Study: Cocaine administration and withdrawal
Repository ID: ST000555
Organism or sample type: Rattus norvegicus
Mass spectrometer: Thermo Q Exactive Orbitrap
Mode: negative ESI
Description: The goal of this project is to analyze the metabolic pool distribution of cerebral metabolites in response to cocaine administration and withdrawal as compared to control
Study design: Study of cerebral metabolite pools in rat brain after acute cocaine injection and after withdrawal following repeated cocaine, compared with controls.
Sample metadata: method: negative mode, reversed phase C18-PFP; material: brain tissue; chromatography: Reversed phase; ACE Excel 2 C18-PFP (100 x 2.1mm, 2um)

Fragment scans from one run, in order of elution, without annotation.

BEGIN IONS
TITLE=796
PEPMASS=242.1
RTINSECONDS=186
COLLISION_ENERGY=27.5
224.9 100
225.9 6
END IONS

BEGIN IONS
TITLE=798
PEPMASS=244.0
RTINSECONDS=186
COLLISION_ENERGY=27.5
226.2 19
226.9 100
END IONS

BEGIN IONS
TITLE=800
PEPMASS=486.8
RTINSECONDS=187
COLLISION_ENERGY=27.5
225.0 6
227.0 4
242.0 100
243.0 21
243.9 80
END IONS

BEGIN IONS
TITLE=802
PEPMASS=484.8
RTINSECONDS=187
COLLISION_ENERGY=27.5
225.1 4
242.1 100
END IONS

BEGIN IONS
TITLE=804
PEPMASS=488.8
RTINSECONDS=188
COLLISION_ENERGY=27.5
226.9 4
242.0 52
243.0 56
243.9 100
245.0 50
END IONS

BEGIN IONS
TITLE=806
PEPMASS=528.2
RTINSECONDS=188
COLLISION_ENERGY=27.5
300.2 15
334.1 26
335.2 5
358.4 4
366.1 100
367.2 14
508.9 10
510.1 5
END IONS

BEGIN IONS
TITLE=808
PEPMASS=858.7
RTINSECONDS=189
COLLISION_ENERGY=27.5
747.5 100
748.2 78
END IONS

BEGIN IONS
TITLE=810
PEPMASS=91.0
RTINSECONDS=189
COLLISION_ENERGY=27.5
59.0 6
71.0 6
88.9 3
91.0 100
END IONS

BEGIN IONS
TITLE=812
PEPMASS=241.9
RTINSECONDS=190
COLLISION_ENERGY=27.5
224.9 100
225.9 5
END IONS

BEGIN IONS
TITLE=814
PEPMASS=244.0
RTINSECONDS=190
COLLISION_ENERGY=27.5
226.0 13
226.9 100
228.0 10
END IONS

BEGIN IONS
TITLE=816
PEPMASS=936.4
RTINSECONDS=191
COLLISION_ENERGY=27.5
696.4 14
697.4 6
714.4 100
715.5 23
825.8 8
END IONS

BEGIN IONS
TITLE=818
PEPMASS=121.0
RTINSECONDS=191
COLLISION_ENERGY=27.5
76.9 4
120.9 100
END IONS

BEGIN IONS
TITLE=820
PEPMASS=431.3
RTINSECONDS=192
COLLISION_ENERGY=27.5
273.3 8
275.2 7
297.0 4
305.2 8
317.2 5
319.2 67
320.2 8
349.3 42
351.0 100
352.2 31
385.4 5
386.2 5
387.3 9
413.0 5
END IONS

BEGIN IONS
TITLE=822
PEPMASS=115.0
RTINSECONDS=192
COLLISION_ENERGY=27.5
70.9 2
96.0 1
96.9 1
115.0 100
END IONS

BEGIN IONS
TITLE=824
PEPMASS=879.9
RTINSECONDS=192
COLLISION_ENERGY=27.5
763.2 9
772.1 100
773.1 17
789.0 13
797.7 21
798.4 19
806.4 11
821.5 10
852.8 9
858.3 11
861.2 10
862.0 51
862.9 14
870.6 43
END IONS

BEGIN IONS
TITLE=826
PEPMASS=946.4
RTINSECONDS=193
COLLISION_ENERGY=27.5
482.2 25
483.3 4
898.5 10
916.4 100
917.5 45
928.5 29
929.5 13
END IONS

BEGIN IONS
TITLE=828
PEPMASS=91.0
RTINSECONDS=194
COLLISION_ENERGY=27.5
59.0 5
70.9 9
89.0 4
91.0 100
END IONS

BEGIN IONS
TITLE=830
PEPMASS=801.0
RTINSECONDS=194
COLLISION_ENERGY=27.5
689.9 100
690.6 96
END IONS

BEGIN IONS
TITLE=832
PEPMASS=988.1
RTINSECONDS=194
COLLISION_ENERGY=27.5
765.9 17
766.7 13
854.9 10
868.2 6
876.3 9
877.1 100
878.2 12
914.0 6
928.6 4
938.8 7
942.5 8
944.9 6
966.4 4
972.8 13
END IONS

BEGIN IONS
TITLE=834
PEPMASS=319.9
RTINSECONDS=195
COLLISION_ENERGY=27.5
256.1 10
275.3 7
276.2 8
287.9 100
END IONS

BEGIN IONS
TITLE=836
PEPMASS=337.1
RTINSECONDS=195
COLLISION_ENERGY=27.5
293.1 100
294.0 7
END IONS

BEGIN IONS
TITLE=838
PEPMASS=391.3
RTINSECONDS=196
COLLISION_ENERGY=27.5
229.2 6
271.2 6
301.2 100
303.2 8
330.3 5
331.2 24
355.3 6
372.1 4
373.2 13
END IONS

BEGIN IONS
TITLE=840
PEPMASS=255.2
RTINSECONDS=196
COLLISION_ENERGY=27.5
180.2 11
193.0 22
202.1 14
211.1 100
212.1 33
213.4 28
216.2 25
223.1 30
229.9 13
236.0 26
237.0 71
237.9 11
239.2 17
255.1 100
END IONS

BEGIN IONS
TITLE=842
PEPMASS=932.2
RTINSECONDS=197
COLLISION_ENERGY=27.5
739.5 7
748.1 19
891.5 4
892.3 4
893.2 4
900.7 100
901.6 31
905.3 6
909.8 25
913.3 15
914.1 57
915.0 14
922.4 19
923.1 7
END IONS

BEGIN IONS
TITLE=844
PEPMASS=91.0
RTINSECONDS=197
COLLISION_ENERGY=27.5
58.9 5
71.0 8
89.0 3
90.9 100
END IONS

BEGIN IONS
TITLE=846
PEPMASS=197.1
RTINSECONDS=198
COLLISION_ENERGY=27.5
125.0 100
153.0 7
154.0 5
165.1 25
179.1 6
181.1 18
END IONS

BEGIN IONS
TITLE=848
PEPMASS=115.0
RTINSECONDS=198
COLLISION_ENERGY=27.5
70.9 2
97.0 2
114.9 100
END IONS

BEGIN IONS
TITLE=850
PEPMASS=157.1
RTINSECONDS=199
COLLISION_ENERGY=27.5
98.9 1
111.6 1
112.9 7
114.1 1
114.8 1
125.0 1
129.0 1
138.0 1
139.0 6
140.0 1
157.1 100
END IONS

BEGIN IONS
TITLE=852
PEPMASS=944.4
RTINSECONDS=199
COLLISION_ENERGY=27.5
539.3 29
540.2 10
619.3 12
637.3 34
638.3 13
829.4 36
830.5 11
912.6 10
925.0 41
925.9 41
927.2 13
934.0 100
934.8 51
935.6 9
END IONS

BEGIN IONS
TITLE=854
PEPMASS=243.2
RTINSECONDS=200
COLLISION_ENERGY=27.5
181.2 32
182.1 5
183.0 14
198.9 30
199.9 27
225.1 100
226.0 18
227.0 16
END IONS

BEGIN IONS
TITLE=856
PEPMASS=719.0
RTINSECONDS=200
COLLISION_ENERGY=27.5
701.1 14
702.0 4
710.1 100
710.9 13
END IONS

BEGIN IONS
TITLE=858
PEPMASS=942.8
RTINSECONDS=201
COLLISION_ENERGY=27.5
539.3 27
619.2 13
637.3 42
771.3 21
772.6 11
831.7 100
832.6 18
882.7 24
883.5 16
910.3 13
919.1 19
920.3 15
924.8 26
925.7 35
END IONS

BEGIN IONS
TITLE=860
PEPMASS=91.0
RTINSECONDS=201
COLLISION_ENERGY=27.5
59.0 6
71.0 6
89.0 3
91.0 100
END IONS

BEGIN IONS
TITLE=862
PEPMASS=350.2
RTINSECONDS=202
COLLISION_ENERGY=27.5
211.1 11
245.1 23
263.0 100
END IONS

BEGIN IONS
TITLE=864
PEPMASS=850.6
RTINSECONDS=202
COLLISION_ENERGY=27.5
678.4 14
679.5 5
832.4 100
833.4 37
END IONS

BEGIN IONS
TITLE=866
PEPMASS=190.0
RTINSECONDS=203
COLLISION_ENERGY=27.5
146.9 100
148.0 7
174.9 13
190.0 40
END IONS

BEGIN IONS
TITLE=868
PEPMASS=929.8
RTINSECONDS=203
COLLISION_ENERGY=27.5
863.2 39
864.2 17
903.1 15
904.2 5
911.7 100
912.7 52
920.4 5
END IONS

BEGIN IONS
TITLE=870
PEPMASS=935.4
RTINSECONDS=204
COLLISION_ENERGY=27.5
539.3 100
540.2 28
557.1 10
619.3 62
620.3 16
637.2 74
638.3 18
822.3 24
852.6 13
904.0 11
916.4 13
917.6 71
926.1 29
927.1 15
END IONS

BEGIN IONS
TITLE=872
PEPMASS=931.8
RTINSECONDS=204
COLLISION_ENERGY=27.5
739.7 35
775.6 11
820.7 100
821.5 20
841.2 8
850.6 13
863.7 9
912.3 18
913.2 11
914.2 40
915.1 8
921.2 18
END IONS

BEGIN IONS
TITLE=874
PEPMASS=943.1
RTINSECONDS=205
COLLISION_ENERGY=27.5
750.2 18
751.0 24
758.3 37
759.4 14
786.7 37
831.7 100
897.4 21
898.8 16
911.6 18
919.3 17
920.3 26
924.9 21
925.7 24
932.5 23
END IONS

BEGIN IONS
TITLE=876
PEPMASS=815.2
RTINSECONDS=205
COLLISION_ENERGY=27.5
593.1 8
650.5 8
690.6 6
698.7 7
699.5 14
708.1 6
758.2 12
796.1 13
797.3 31
798.0 100
798.8 35
799.7 11
804.6 6
806.5 25
END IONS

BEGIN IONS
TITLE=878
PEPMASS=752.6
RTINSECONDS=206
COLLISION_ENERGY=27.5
641.5 100
642.4 24
END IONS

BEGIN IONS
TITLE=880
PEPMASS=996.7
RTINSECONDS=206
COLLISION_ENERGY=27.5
951.2 17
952.0 9
957.1 21
958.0 7
964.9 64
965.8 56
966.5 70
972.3 100
973.2 24
974.2 14
977.7 41
978.7 24
981.2 71
986.8 15
END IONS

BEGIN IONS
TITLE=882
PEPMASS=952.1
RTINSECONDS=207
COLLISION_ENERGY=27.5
898.2 5
907.2 23
913.2 31
914.0 5
918.9 6
919.6 7
921.9 40
922.6 53
928.2 100
929.0 20
934.1 12
936.9 54
937.6 28
END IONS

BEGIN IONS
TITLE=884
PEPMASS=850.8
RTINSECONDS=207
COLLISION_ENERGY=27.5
739.4 100
740.1 87
END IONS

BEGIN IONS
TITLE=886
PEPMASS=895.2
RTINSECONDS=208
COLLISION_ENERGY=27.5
783.2 100
784.1 19
850.2 19
856.2 24
865.1 65
865.9 11
871.0 39
871.6 41
876.7 4
877.6 6
880.1 82
881.0 6
END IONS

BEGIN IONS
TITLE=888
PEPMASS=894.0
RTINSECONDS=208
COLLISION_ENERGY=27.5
782.9 100
783.6 89
849.9 5
855.9 7
864.9 18
870.9 23
879.9 12
END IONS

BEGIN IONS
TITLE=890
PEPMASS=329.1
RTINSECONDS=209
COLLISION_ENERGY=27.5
253.2 6
271.2 100
272.2 12
285.2 4
311.1 32
312.2 7
END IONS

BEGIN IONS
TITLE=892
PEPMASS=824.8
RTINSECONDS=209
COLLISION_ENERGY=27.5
708.4 21
717.0 48
718.4 14
733.8 14
756.0 13
760.8 41
765.1 100
769.3 47
770.3 14
792.9 13
808.2 16
811.8 17
812.8 18
814.6 24
END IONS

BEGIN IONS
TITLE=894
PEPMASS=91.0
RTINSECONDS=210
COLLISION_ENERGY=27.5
58.9 6
70.9 8
89.0 4
90.9 100
END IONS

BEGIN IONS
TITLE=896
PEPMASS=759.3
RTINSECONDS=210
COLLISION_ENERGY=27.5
592.3 10
650.3 15
651.1 10
677.4 20
697.9 12
700.6 19
704.0 22
705.3 12
709.6 13
739.2 66
743.8 100
744.6 10
745.9 12
748.3 95
END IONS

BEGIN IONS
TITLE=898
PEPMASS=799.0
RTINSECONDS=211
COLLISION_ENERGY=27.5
708.8 10
710.0 27
739.0 36
743.2 13
743.8 33
760.8 21
765.2 100
765.9 24
775.7 10
776.6 7
779.4 15
783.1 15
784.2 7
785.6 6
END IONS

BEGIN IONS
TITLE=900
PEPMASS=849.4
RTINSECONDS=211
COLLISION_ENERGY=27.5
739.6 5
760.9 15
775.6 5
789.7 7
794.2 15
811.7 11
816.1 100
END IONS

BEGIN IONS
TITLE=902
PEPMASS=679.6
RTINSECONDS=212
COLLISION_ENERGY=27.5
506.8 4
517.0 10
608.6 5
609.4 5
647.6 4
648.7 4
649.4 9
652.6 100
END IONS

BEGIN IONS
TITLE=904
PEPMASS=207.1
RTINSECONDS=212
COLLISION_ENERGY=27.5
79.0 64
96.9 100
135.1 9
137.2 11
145.0 6
161.9 19
163.0 19
164.1 10
167.0 7
175.0 10
178.0 15
189.1 8
190.1 8
192.2 5
END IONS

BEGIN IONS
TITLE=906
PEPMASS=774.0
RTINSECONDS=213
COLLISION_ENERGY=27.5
754.2 28
758.1 10
758.7 100
760.6 5
763.0 9
END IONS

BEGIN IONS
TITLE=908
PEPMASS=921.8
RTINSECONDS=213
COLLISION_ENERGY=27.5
442.4 15
810.2 7
811.7 100
812.5 46
813.1 8
820.7 73
821.6 19
835.4 8
889.0 6
895.0 6
903.7 86
904.5 45
905.2 7
912.6 65
END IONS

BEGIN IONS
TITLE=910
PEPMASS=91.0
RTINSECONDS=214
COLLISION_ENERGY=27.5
59.0 5
71.0 5
88.9 5
91.0 100
END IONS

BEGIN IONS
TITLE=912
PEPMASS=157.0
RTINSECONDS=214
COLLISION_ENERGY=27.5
98.9 1
113.1 5
124.9 1
138.1 1
139.1 5
157.0 100
END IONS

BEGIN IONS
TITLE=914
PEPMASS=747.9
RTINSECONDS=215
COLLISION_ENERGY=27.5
516.7 7
667.4 13
688.8 17
689.7 9
692.6 8
699.2 6
703.6 100
708.5 7
710.0 18
711.0 5
714.4 85
715.1 24
732.6 66
736.9 30
END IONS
